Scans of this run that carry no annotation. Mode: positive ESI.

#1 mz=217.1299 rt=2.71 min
81.1050 4
95.0897 4
105.0315 6
109.1023 4
111.0431 47
116.0621 5
129.0558 9
131.0505 7
131.0807 4
131.9708 4
137.0602 4
155.0703 57
156.0755 4
157.9628 4
158.0703 4
159.0713 4
169.0609 4
173.0523 4
173.0814 100
174.0839 6
189.0942 11
191.1071 4
196.0975 4
198.0457 4
199.0919 16
200.0998 6
201.0890 7
215.0606 6

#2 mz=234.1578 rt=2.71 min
97.0304 5
98.9750 5
111.0423 12
113.9619 6
115.0554 6
117.0704 6
129.0523 9
151.0779 5
155.0693 22
155.0973 5
159.0842 6
163.0659 6
168.1058 5
173.0802 46
174.0834 8
177.0929 5
181.0517 5
189.0923 5
190.9532 6
199.0977 21
214.0671 7
215.0614 5
216.0677 5
217.0795 6
217.1074 100
218.0713 6
218.1106 27
219.0991 6

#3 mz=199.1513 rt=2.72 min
111.0434 41
123.0813 47
125.0277 45
130.0797 39
137.0365 47
139.1180 39
140.0435 43
145.0255 41
147.0871 51
153.1376 49
155.0650 43
156.0322 49
159.0366 43
163.1497 49
164.1034 47
174.0502 47
175.9755 43
176.9183 39
176.9633 45
177.0522 84
179.1067 59
181.0838 33
181.1148 59
182.0841 55
187.0828 47
196.0530 49
197.1196 100

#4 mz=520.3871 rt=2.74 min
133.0860 26
134.0930 3
177.1114 24
219.1224 2
221.1389 8
222.1438 3
265.1649 7
281.1311 3
283.1754 2
309.1912 5
327.1981 4
337.1039 2
353.2142 2
371.2213 2
397.2469 4
415.2552 5
459.2819 4
460.2821 3
485.2975 3
503.3061 100
504.3084 25
505.3139 9

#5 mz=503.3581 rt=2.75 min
133.0858 86
134.0881 25
135.0911 9
156.0744 10
177.1121 100
178.1160 10
221.1389 75
222.1496 19
227.8676 10
229.1449 10
239.1505 14
257.1560 11
263.1469 10
265.1656 31
283.1772 10
307.0985 11
307.1508 10
309.1886 26
327.1958 17
353.2273 10
371.2285 23
372.2327 12
415.2545 19
416.2483 10
417.2684 10
425.1516 10
459.2802 13
499.0251 10

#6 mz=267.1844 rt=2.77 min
93.0304 15
115.0499 16
121.0254 16
121.1020 21
123.0781 19
128.0627 15
140.9272 19
142.1003 18
161.0588 16
177.1331 22
181.0838 15
186.1322 18
188.9420 18
203.0856 19
205.1266 17
217.0771 15
221.0290 15
236.1070 19
239.0981 16
245.0415 17
247.1403 16
248.1279 18
249.1423 31
250.1268 17
253.1292 19
258.0878 16
265.1034 77
265.1409 100

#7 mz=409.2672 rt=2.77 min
99.0245 8
101.0040 14
101.0441 7
103.0220 39
113.0574 7
119.0368 7
120.0802 9
121.0166 8
125.0211 7
145.0700 18
147.0465 100
148.0466 7
149.0637 9
159.0817 7
165.0497 8
189.0923 21
191.0750 18
198.0737 9
233.1196 10
235.1000 12
280.1642 13
283.1137 8
325.0994 8
327.1100 7
346.3049 9
373.1448 7
407.1759 9
407.2325 7

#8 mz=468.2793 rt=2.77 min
111.0958 48
114.0595 46
147.0316 54
156.1613 54
167.1508 46
173.0654 100
188.0412 50
223.0346 46
223.1207 50
239.1350 54
242.0956 52
258.0846 52
261.2274 46
265.1075 46
279.1634 54
324.9811 46
325.1382 48
333.1390 50
347.1638 54
371.2002 46
388.1400 46
411.3036 46
411.7271 65
439.2249 77
449.2361 52
451.2226 58
465.1983 48
465.2712 48

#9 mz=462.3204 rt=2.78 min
103.0214 17
117.0904 10
145.0665 11
147.0464 73
148.0541 7
177.1280 7
189.0948 19
191.0736 44
192.0739 7
195.0328 8
210.0550 7
217.0920 8
233.1155 13
235.0992 33
235.1520 7
267.1705 9
277.1447 11
280.1245 8
293.1843 7
295.1621 7
312.6670 8
334.1669 7
344.1774 12
367.1765 19
371.1492 8
409.2248 100
410.2323 28
418.0652 8

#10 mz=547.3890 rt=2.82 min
133.0627 7
133.0862 100
134.0881 10
149.0565 8
175.0977 20
176.0389 8
177.1117 97
178.1120 24
192.0126 8
221.1378 33
265.1619 24
266.1675 10
293.1740 8
309.1886 24
317.1017 8
324.1718 8
327.2043 10
337.1035 23
351.1130 11
351.1652 7
365.1348 10
371.2299 14
398.2443 10
415.2511 17
416.2440 7
459.2748 10
471.1481 8
503.3102 14

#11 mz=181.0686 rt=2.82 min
97.0658 38
97.9710 36
107.0862 38
108.0245 30
123.0064 97
125.0605 100
131.9755 33
138.0345 38
141.9593 28
143.0856 33
151.0731 34
153.0544 97
154.0606 38
155.0702 34
159.0666 46
159.9678 30
163.9482 36
169.0558 41
171.0691 41
179.1441 31

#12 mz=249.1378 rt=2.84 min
115.0559 90
116.0629 47
128.0629 79
129.0701 26
131.0498 31
141.0722 57
144.0580 46
145.0652 47
150.0314 27
152.1110 29
155.0578 30
157.0659 41
159.0830 52
175.0747 44
187.0767 100
188.0822 51
189.0892 51
199.0711 33
201.0741 41
202.1009 26
203.0667 47
204.1493 27
208.0829 27
217.0847 45
229.0788 38
231.1015 33
233.0758 59
234.0910 47

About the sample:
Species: Homo sapiens
MS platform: maXis
Material: skin swab
Project: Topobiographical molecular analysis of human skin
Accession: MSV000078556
